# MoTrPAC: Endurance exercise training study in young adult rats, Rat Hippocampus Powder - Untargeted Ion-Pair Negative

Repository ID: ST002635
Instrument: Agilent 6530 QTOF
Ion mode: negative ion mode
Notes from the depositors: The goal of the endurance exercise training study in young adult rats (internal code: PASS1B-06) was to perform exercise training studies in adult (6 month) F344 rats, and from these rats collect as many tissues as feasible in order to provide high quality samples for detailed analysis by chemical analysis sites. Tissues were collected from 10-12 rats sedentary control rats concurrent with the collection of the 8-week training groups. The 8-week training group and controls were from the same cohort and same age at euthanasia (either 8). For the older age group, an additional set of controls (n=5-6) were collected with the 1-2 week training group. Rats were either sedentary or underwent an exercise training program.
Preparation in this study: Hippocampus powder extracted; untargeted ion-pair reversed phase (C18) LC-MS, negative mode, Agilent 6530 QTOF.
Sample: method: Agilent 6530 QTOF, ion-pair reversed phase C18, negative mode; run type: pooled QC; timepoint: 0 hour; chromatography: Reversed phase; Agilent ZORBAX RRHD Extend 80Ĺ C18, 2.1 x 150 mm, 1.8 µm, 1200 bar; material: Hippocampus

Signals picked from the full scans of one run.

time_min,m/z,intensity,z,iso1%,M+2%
7.02,372.921,1.9e3,-,-,-
7.02,723.975,1.7e3,-,-,-
7.02,693.984,1.3e3,-,-,-
7.02,738.851,1.2e3,-,-,-
7.04,210.911,4.4e3,-,-,-
7.04,506.896,2.7e3,-,-,-
7.04,362.988,2.5e3,-,-,-
7.04,512.914,2.0e3,-,-,-
7.04,341.004,1.6e3,-,-,-
7.04,604.873,1.5e3,-,-,-
7.04,626.860,1.5e3,-,-,-
7.04,646.895,1.2e3,-,-,-
7.04,524.867,1.2e3,-,-,-
7.05,222.979,2.5e3,-,-,-
7.05,640.872,2.1e3,-,-,-
7.05,550.111,1.8e3,-,-,-
7.05,364.916,1.6e3,-,-,-
7.05,476.913,1.6e3,-,-,-
7.05,608.955,1.3e3,-,-,-
7.05,742.925,1.2e3,-,-,-
7.07,474.980,2.7e3,-,-,-
7.09,496.962,2.1e3,-,-,-
7.09,377.001,1.5e3,-,-,-
7.09,191.021,1.4e3,-,-,-
7.10,372.959,2.7e3,-,-,-
7.10,217.004,2.7e3,-,-,-
7.10,423.005,1.9e3,-,-,-
7.10,536.967,1.8e3,-,-,-
7.10,243.028,1.7e3,-,-,-
7.10,454.961,1.7e3,-,-,-
7.10,448.947,1.3e3,-,-,-
7.12,672.260,1.9e3,-,-,-
7.12,234.975,1.2e3,-,-,-
7.14,894.048,3.2e3,1,29,-
7.14,914.100,3.0e3,1,35,-
7.14,930.060,1.9e3,-,-,-
7.14,347.102,1.7e3,-,-,-
7.14,459.032,1.6e3,-,-,-
7.14,928.114,1.4e3,-,-,-
7.14,171.008,1.4e3,-,-,-
7.14,983.998,1.3e3,-,-,-
7.14,178.018,1.2e3,-,-,-
7.15,906.135,5.1e3,1,41,-
7.15,818.057,2.4e3,-,-,-
7.15,652.045,2.4e3,-,-,-
7.15,812.043,2.0e3,1,39,-
7.15,916.034,1.7e3,-,-,-
7.15,696.009,1.4e3,-,-,-
7.15,1086.135,1.2e3,-,-,-
7.15,908.071,1.2e3,-,-,-
7.17,963.156,4.4e3,1,35,-
7.17,864.121,2.0e3,-,-,-
7.17,902.086,1.9e3,-,-,-
7.17,832.100,1.8e3,-,-,-
7.17,718.020,1.5e3,-,-,-
7.17,655.994,1.4e3,-,-,-
7.17,821.094,1.3e3,-,-,-
7.17,1068.626,1.1e3,-,-,-
7.19,601.078,4.1e3,2,46,-
7.19,1072.614,1.4e3,-,-,-
7.20,576.031,4.7e3,-,-,-
7.20,468.129,4.4e3,1,26,-
7.20,578.024,2.4e3,-,-,-
7.20,328.937,2.1e3,-,-,-
7.20,809.154,1.9e3,-,-,-
7.20,962.596,1.8e3,2,80,-
7.20,620.048,1.6e3,-,-,-
7.20,660.008,1.6e3,-,-,-
7.20,196.895,1.4e3,-,-,-
7.22,612.069,3.8e3,2,52,-
7.22,954.614,2.6e3,2,103,-
7.22,1064.627,2.4e3,2,90,-
7.22,982.150,2.2e3,1,54,-
7.22,856.098,2.1e3,-,-,-
7.22,730.087,1.4e3,-,-,-
7.22,766.085,1.4e3,1,50,-
7.22,778.042,1.3e3,-,-,-
7.22,800.022,1.2e3,1,75,-
7.22,1061.615,1.1e3,2,104,-
7.24,1015.636,4.8e3,2,80,-
7.24,820.090,2.8e3,-,-,-
7.24,722.057,2.6e3,1,52,-
7.24,952.133,2.6e3,-,-,-
7.24,559.026,2.1e3,-,-,-
7.24,196.029,2.1e3,-,-,-
7.24,1023.620,2.0e3,2,102,-
7.24,951.604,2.0e3,-,-,-
7.24,804.044,1.9e3,-,-,-
7.24,802.032,1.9e3,-,-,-
7.24,408.011,1.8e3,-,-,-
7.24,842.072,1.8e3,-,-,-
7.24,798.029,1.7e3,-,-,-
7.24,270.932,1.5e3,-,-,-
7.24,826.105,1.4e3,-,-,-
7.24,657.988,1.2e3,-,-,-
7.25,726.041,2.3e3,-,-,-
7.25,764.043,1.8e3,-,-,-
7.25,880.031,1.8e3,-,-,-
7.25,346.297,1.6e3,-,-,-
7.25,577.031,1.5e3,-,-,-
